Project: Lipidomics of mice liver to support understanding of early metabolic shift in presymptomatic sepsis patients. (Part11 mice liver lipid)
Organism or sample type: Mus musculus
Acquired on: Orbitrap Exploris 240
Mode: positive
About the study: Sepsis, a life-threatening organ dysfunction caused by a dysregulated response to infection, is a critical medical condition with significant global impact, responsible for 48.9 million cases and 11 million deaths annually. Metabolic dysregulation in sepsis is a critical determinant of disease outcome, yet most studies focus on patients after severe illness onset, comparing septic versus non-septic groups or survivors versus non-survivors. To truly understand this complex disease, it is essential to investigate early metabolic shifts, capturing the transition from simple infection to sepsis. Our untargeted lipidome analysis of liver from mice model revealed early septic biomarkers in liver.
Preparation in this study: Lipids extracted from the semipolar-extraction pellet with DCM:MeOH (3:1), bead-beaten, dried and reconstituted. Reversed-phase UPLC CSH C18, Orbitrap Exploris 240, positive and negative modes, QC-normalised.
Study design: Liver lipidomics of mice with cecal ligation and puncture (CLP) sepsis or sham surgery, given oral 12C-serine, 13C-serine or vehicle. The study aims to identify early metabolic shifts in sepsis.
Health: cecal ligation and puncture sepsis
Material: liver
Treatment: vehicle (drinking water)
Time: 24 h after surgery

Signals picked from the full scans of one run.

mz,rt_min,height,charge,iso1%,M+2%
221.170,0.54,8.9e5,-,-,-
291.163,0.54,7.9e5,2,35,-
241.215,0.54,5.8e5,-,-,-
276.158,0.54,5.2e5,-,-,-
441.332,0.54,3.9e5,-,-,-
521.335,0.54,3.8e5,-,-,-
306.169,0.54,1.6e5,-,-,-
256.850,0.55,4.6e5,-,-,-
362.759,0.55,4.0e5,-,-,-
469.363,0.55,2.9e5,-,-,-
235.185,0.55,2.8e5,-,-,-
315.204,0.55,2.0e5,-,-,-
406.785,0.55,1.8e5,-,-,-
302.196,0.56,1.0e6,-,-,-
768.537,0.56,6.8e5,1,42,-
585.375,0.56,3.5e5,-,-,-
629.401,0.56,2.8e5,-,-,-
608.386,0.56,2.1e5,-,-,-
564.358,0.56,1.9e5,-,-,-
239.149,0.57,9.6e5,-,-,-
283.175,0.57,5.3e5,-,-,-
388.254,0.57,3.0e5,-,-,-
432.281,0.57,2.6e5,-,-,-
239.248,0.57,2.6e5,-,-,-
304.896,0.57,2.2e5,-,-,-
476.306,0.57,2.2e5,-,-,-
520.333,0.57,2.0e5,-,-,-
321.127,0.60,1.5e6,-,-,-
460.254,0.60,1.4e6,-,-,-
254.094,0.60,1.1e6,-,-,-
241.093,0.62,1.6e6,-,-,-
223.089,0.62,1.3e6,-,-,-
227.451,0.62,1.2e6,-,-,-
432.385,0.62,7.1e5,-,-,-
227.448,0.63,6.5e5,-,-,-
583.377,0.65,1.7e6,-,-,-
221.075,0.65,1.2e6,-,-,-
219.174,0.65,9.8e5,-,-,-
367.269,0.66,1.4e6,-,-,-
375.210,0.66,1.2e6,-,-,-
292.263,0.66,1.1e6,-,-,-
384.296,0.66,1.1e6,-,-,-
252.079,0.66,7.1e5,-,-,-
230.248,0.67,1.2e6,-,-,-
442.337,0.67,1.1e6,-,-,-
274.274,0.67,3.5e5,-,-,-
266.094,0.67,3.5e5,-,-,-
425.311,0.67,2.6e5,-,-,-
512.415,0.67,1.7e5,-,-,-
357.214,0.68,1.2e6,2,37,-
571.283,0.68,7.8e5,1,35,-
348.202,0.68,7.4e5,-,-,-
228.196,0.68,6.5e5,-,-,-
668.452,0.68,2.0e5,-,-,-
581.379,0.68,1.7e5,-,-,-
287.149,0.69,5.9e5,-,-,-
445.636,0.69,3.1e5,3,77,-
360.362,0.69,2.6e5,-,-,-
414.285,0.69,1.7e5,-,-,-
308.028,0.70,1.3e6,-,-,-
310.026,0.70,6.7e5,-,-,-
304.300,0.70,1.7e5,-,-,-
540.358,0.72,3.9e5,-,-,-
627.385,0.73,1.1e6,1,62,-
236.084,0.73,3.8e5,-,-,-
516.332,0.74,1.9e6,1,34,-
219.095,0.74,1.4e6,-,-,-
638.288,0.74,7.8e5,-,-,-
279.123,0.74,6.2e5,-,-,-
297.133,0.74,5.2e5,-,-,-
513.301,0.74,4.4e5,-,-,-
910.490,0.74,4.2e5,-,-,-
223.064,0.75,1.6e6,-,-,-
514.297,0.75,1.5e6,1,31,-
473.264,0.75,1.5e6,-,-,-
325.027,0.75,1.4e6,-,-,-
483.248,0.75,8.0e5,-,-,-
486.266,0.75,7.9e5,-,-,-
227.448,0.75,5.8e5,-,-,-
628.194,0.75,5.0e5,-,-,-
219.712,0.75,4.2e5,-,-,-
438.379,0.75,3.9e5,-,-,-
225.131,0.75,3.3e5,-,-,-
472.290,0.76,6.0e5,-,-,-
476.265,0.76,3.5e5,-,-,-
498.804,0.77,1.5e6,2,78,-
996.600,0.77,6.4e5,-,-,-
725.468,0.77,3.9e5,-,-,-
458.289,0.78,4.1e5,-,-,-
357.023,0.78,1.9e5,-,-,-
483.981,0.79,2.0e5,-,-,-
300.326,0.79,1.6e5,-,-,-
289.180,0.80,4.1e5,-,-,-
429.227,0.80,1.6e5,-,-,-
390.219,0.81,5.0e5,1,25,-
455.785,0.81,3.7e5,1,16,-
910.563,0.81,2.7e5,1,55,-
288.290,0.82,2.3e5,-,-,-
273.185,0.83,1.5e6,1,20,-
221.154,0.83,4.6e5,-,-,-
253.180,0.85,3.2e5,1,13,-
472.307,0.85,2.3e5,1,35,-
570.283,0.85,1.6e5,-,-,-
414.373,0.86,6.5e5,1,30,-
307.032,0.86,1.8e5,-,-,-
470.290,0.87,9.7e5,1,32,-
414.228,0.87,3.3e5,-,-,-
397.201,0.87,3.3e5,-,-,-
442.259,0.87,1.6e5,-,-,-
433.178,0.88,9.2e5,1,26,33
297.082,0.88,7.8e5,-,-,-
640.393,0.88,7.0e5,2,78,-
337.075,0.88,5.8e5,1,24,16
567.364,0.88,5.7e5,1,33,-
299.062,0.88,4.8e5,1,16,12
225.043,0.88,3.7e5,-,-,-
566.324,0.88,2.7e5,1,38,-
353.049,0.88,2.6e5,-,-,-
748.542,0.88,2.5e5,1,36,-
224.063,0.88,2.5e5,-,-,-
225.060,0.88,2.3e5,-,-,-
427.265,0.88,1.7e5,3,67,-
281.051,0.88,1.6e5,-,-,-
542.324,0.89,1.1e6,1,30,-
266.150,0.89,1.0e6,1,17,-
506.267,0.89,1.0e6,1,35,30
210.087,0.89,7.9e5,-,-,-
704.516,0.89,3.9e5,1,33,-
478.236,0.89,3.0e5,1,26,37
450.204,0.89,2.4e5,1,25,34
263.121,0.89,1.9e5,1,18,-
660.489,0.90,4.5e5,1,36,-
616.463,0.91,4.8e5,1,34,8
578.374,0.91,1.6e5,-,-,-
428.389,0.92,6.7e5,1,31,-
572.437,0.92,5.6e5,1,32,6
350.173,0.92,2.0e5,-,-,-
416.389,0.93,2.5e5,1,28,-
518.324,0.94,9.5e5,1,31,-
528.411,0.94,5.7e5,1,30,-
247.169,0.94,4.3e5,-,-,-
597.375,0.94,1.9e5,2,68,-
334.178,0.94,1.8e5,-,-,-
328.357,0.96,6.1e5,1,23,-
484.384,0.97,5.8e5,1,26,-
432.384,0.97,2.0e5,-,-,-
806.583,0.97,1.9e5,-,-,-
302.306,0.97,1.6e5,-,-,-
440.358,0.98,5.4e5,1,31,-
300.145,0.98,3.9e5,-,-,-
503.114,0.98,3.3e5,1,40,-
762.558,0.98,3.0e5,1,39,-
565.036,0.98,1.9e5,-,-,-
590.322,0.99,1.7e6,1,33,9
652.293,0.99,6.7e5,1,33,-
718.531,0.99,4.6e5,1,41,-
396.332,0.99,4.4e5,-,-,-
468.308,0.99,3.9e5,-,-,-
606.295,0.99,3.6e5,-,-,-
550.328,0.99,2.8e5,-,-,-
706.292,0.99,2.2e5,-,-,-
303.647,0.99,2.1e5,-,-,-
720.279,0.99,1.9e5,-,-,-
704.255,0.99,1.7e5,-,-,-
298.274,0.99,1.7e5,-,-,-
850.542,1.00,7.2e5,1,49,-
442.295,1.00,3.0e5,-,-,-
425.775,1.00,2.7e5,2,56,-
443.299,1.00,1.8e5,-,-,-
674.505,1.01,5.5e5,1,45,-
311.222,1.01,3.1e5,-,-,-
352.306,1.01,1.6e5,-,-,-
472.342,1.02,1.1e6,1,32,-
630.478,1.02,5.8e5,1,39,-
596.335,1.02,2.5e5,-,-,-
257.190,1.02,2.0e5,-,-,-
242.121,1.02,1.8e5,-,-,-
586.453,1.03,6.5e5,1,28,-
566.322,1.03,5.3e5,1,35,-
355.284,1.03,4.9e5,1,18,-
548.275,1.03,4.9e5,-,-,-
564.240,1.03,3.9e5,-,-,-
395.277,1.03,3.1e5,-,-,-
781.982,1.03,2.8e5,2,103,-
385.274,1.03,2.8e5,-,-,-
632.228,1.03,2.2e5,-,-,-
554.176,1.03,1.8e5,-,-,-
277.216,1.03,1.8e5,-,-,-
275.201,1.04,1.7e6,1,19,-
418.353,1.04,3.8e5,-,-,-
448.415,1.04,3.6e5,-,-,-
398.326,1.04,3.4e5,-,-,-
521.657,1.04,2.6e5,3,86,-
628.292,1.04,1.8e5,-,-,-
494.324,1.05,1.9e6,1,27,-
446.399,1.05,9.3e5,1,23,-
222.113,1.05,2.0e5,-,-,-
281.051,1.06,1.9e6,1,14,13
202.078,1.06,1.8e6,1,12,-
542.322,1.06,1.5e6,1,21,-
570.355,1.06,1.5e6,1,33,-
225.043,1.06,1.4e6,-,-,-
224.062,1.06,1.3e6,1,8,-
355.070,1.06,1.0e6,1,28,19
300.061,1.06,9.4e5,-,-,-
225.060,1.06,8.8e5,-,-,-
301.058,1.06,7.7e5,-,-,-
542.426,1.06,6.8e5,1,45,-
248.059,1.06,6.1e5,-,-,-
448.186,1.06,4.7e5,1,26,-
604.292,1.06,4.5e5,1,55,-
203.086,1.06,4.1e5,-,-,-
227.022,1.06,3.9e5,-,-,-
207.033,1.06,2.6e5,-,-,-
672.280,1.06,2.1e5,-,-,-
227.040,1.06,2.1e5,-,-,-
734.249,1.06,1.6e5,-,-,-
498.400,1.07,7.0e5,1,29,-
558.296,1.07,2.9e5,-,-,-
554.288,1.07,2.1e5,-,-,-
540.240,1.07,2.1e5,-,-,-
420.154,1.07,2.0e5,-,-,-
361.274,1.07,1.9e5,-,-,-
335.279,1.09,3.4e5,-,-,-
564.295,1.09,3.1e5,-,-,-
233.190,1.09,2.9e5,-,-,-
454.374,1.10,5.6e5,1,35,-
620.358,1.10,2.9e5,1,41,-
442.353,1.10,2.8e5,-,-,-
478.293,1.11,1.8e6,1,26,5
410.348,1.12,4.3e5,1,31,12
291.253,1.12,2.3e5,-,-,-
688.521,1.12,2.2e5,1,38,-
444.441,1.12,1.6e5,-,-,-
530.288,1.13,2.0e5,1,24,-
482.324,1.14,5.6e5,1,23,-
644.495,1.14,2.1e5,1,41,-
338.378,1.14,1.9e5,-,-,-
349.295,1.15,3.0e5,1,21,-
366.321,1.15,1.7e5,1,31,-
600.469,1.16,2.3e5,1,35,-
305.269,1.17,1.6e5,-,-,-
428.353,1.19,2.4e5,1,41,-
366.337,1.19,2.4e5,-,-,-
386.399,1.20,4.0e5,1,23,-
556.442,1.20,2.8e5,1,35,-
508.340,1.21,2.1e5,1,49,-
350.892,1.21,2.0e5,-,-,-
300.290,1.22,1.6e6,1,18,-
301.216,1.22,2.7e5,-,-,-
302.224,1.23,3.7e5,1,20,-
468.390,1.24,2.8e5,-,-,-
458.348,1.24,2.1e5,-,-,-
414.321,1.26,3.0e5,1,24,-
424.363,1.27,1.9e5,1,24,-
330.337,1.28,8.8e5,1,25,-
370.295,1.30,5.9e5,1,22,-
572.371,1.30,4.0e5,1,33,-
227.128,1.30,1.8e5,-,-,-
398.326,1.30,1.7e5,-,-,-
400.342,1.31,1.7e6,1,23,-
442.368,1.33,1.2e6,1,29,-
524.361,1.33,7.3e5,-,-,-
580.360,1.33,6.0e5,1,33,-
544.338,1.33,5.4e5,-,-,-
478.331,1.33,4.9e5,-,-,-
526.431,1.33,3.2e5,-,-,-
648.278,1.33,2.5e5,-,-,-
538.309,1.33,2.2e5,-,-,-
614.484,1.33,2.0e5,-,-,-
285.221,1.33,1.8e5,-,-,-
648.342,1.33,1.8e5,-,-,-
670.242,1.33,1.6e5,-,-,-
534.296,1.34,1.4e6,1,24,-
580.292,1.34,1.2e6,1,28,-
606.295,1.34,1.1e6,1,23,-
302.305,1.34,1.0e6,1,23,-
1015.630,1.34,9.8e5,1,57,-
650.265,1.34,5.8e5,-,-,-
317.247,1.34,4.6e5,-,-,-
515.313,1.34,3.8e5,2,82,-
602.275,1.34,2.9e5,-,-,-
632.254,1.34,2.7e5,-,-,-
650.439,1.34,2.7e5,-,-,-
664.246,1.34,2.4e5,-,-,-
600.469,1.34,2.3e5,-,-,-
357.240,1.34,2.2e5,-,-,-
616.287,1.34,2.1e5,-,-,-
371.240,1.34,2.1e5,-,-,-
566.303,1.34,2.0e5,-,-,-
586.309,1.34,2.0e5,-,-,-
380.316,1.34,2.0e5,-,-,-
564.315,1.34,1.9e5,-,-,-
710.250,1.34,1.8e5,-,-,-
521.327,1.34,1.7e5,-,-,-
570.263,1.34,1.5e5,-,-,-
570.458,1.35,2.8e5,-,-,-
594.376,1.36,2.8e5,-,-,-
702.214,1.36,2.3e5,1,59,-
449.078,1.37,3.4e5,-,-,-
270.316,1.37,3.3e5,-,-,-
494.137,1.37,2.5e5,-,-,-
431.068,1.37,2.3e5,-,-,-
436.282,1.39,2.8e5,-,-,-
538.246,1.39,2.3e5,-,-,-
551.381,1.39,1.8e5,-,-,-
301.058,1.40,1.5e6,1,19,-
476.275,1.40,5.5e5,-,-,-
207.033,1.40,5.4e5,-,-,-
512.416,1.40,4.6e5,-,-,-
548.371,1.40,4.5e5,-,-,-
341.108,1.40,4.1e5,-,-,-
226.042,1.40,3.6e5,-,-,-
482.405,1.40,3.2e5,-,-,-
227.448,1.40,2.6e5,-,-,-
229.001,1.40,1.8e5,-,-,-
228.105,1.40,1.6e5,-,-,-
507.169,1.40,1.6e5,-,-,-
467.125,1.42,1.4e6,1,30,-
494.173,1.42,1.3e6,1,41,26
429.089,1.42,1.2e6,1,41,28
256.300,1.42,8.9e5,-,-,-
203.086,1.42,8.2e5,-,-,-
248.059,1.42,7.4e5,-,-,-
449.115,1.42,6.6e5,-,-,-
227.022,1.42,6.1e5,-,-,-
528.392,1.42,5.0e5,-,-,-
552.196,1.42,4.8e5,1,43,-
462.147,1.42,4.6e5,-,-,-
544.338,1.42,3.9e5,-,-,-
375.096,1.42,3.9e5,-,-,-
227.040,1.42,3.4e5,-,-,-
241.074,1.42,3.1e5,-,-,-
283.030,1.42,2.5e5,-,-,-
342.336,1.42,2.4e5,-,-,-
239.149,1.42,2.0e5,-,-,-
250.038,1.42,1.9e5,-,-,-
523.384,1.42,1.8e5,-,-,-
350.254,1.42,1.7e5,-,-,-
602.447,1.42,1.6e5,-,-,-
587.367,1.42,1.5e5,-,-,-
548.301,1.43,9.7e5,1,49,-
576.332,1.43,7.6e5,1,39,-
620.392,1.43,2.9e5,-,-,-
606.309,1.43,2.4e5,-,-,-
227.451,1.43,2.2e5,-,-,-
232.928,1.43,2.1e5,-,-,-
439.303,1.44,3.3e5,-,-,-
583.324,1.44,3.3e5,-,-,-
399.310,1.44,3.3e5,-,-,-
438.379,1.44,2.6e5,1,19,-
502.389,1.44,2.3e5,-,-,-
357.300,1.44,1.6e5,-,-,-
424.363,1.46,3.2e5,1,24,-
487.352,1.47,3.8e5,-,-,-
452.374,1.48,2.0e5,1,35,-
502.291,1.48,1.9e5,-,-,-
368.352,1.49,7.6e5,1,25,-
363.311,1.49,1.7e5,-,-,-
523.098,1.50,6.1e5,1,46,32
548.371,1.50,6.0e5,1,31,-
387.205,1.50,2.0e5,1,21,-
540.124,1.51,4.3e5,1,48,37
568.156,1.51,2.5e5,1,52,35
319.284,1.54,1.6e5,1,28,-
412.379,1.55,3.4e5,1,32,-
654.332,1.56,9.7e5,1,35,8
710.395,1.56,4.4e5,1,43,11
682.364,1.56,4.0e5,1,40,9
637.306,1.56,2.9e5,1,38,-
356.070,1.56,1.6e5,-,-,-
482.361,1.57,1.8e5,1,29,-
510.356,1.58,1.4e6,1,28,4
241.195,1.63,2.1e5,-,-,-
219.174,1.65,3.0e5,-,-,-
504.390,1.65,2.7e5,1,30,-
441.321,1.65,2.0e5,1,24,-
468.309,1.66,2.2e5,1,24,-
532.421,1.66,1.9e5,1,35,-
505.087,1.71,2.1e5,1,42,33
523.098,1.71,2.1e5,1,43,31
540.124,1.71,1.8e5,1,50,36
650.439,1.72,5.8e5,1,35,8
504.405,1.79,2.6e5,1,40,-
221.111,1.80,3.1e5,-,-,-
382.368,1.81,1.1e6,1,27,4
358.368,1.81,1.0e6,1,26,-
300.290,1.82,3.9e5,1,19,-
428.374,1.85,7.0e5,1,29,-
523.098,1.86,4.3e5,1,39,33
568.156,1.86,1.6e5,1,59,-
608.390,1.87,1.6e5,-,-,-
546.353,1.90,2.0e6,1,32,7
608.323,1.90,7.7e5,1,31,-
634.327,1.90,3.4e5,1,40,-
562.327,1.90,3.3e5,1,28,-
678.295,1.90,2.6e5,-,-,-
506.362,1.90,2.0e5,-,-,-
408.293,1.90,1.8e5,-,-,-
644.319,1.90,1.8e5,-,-,-
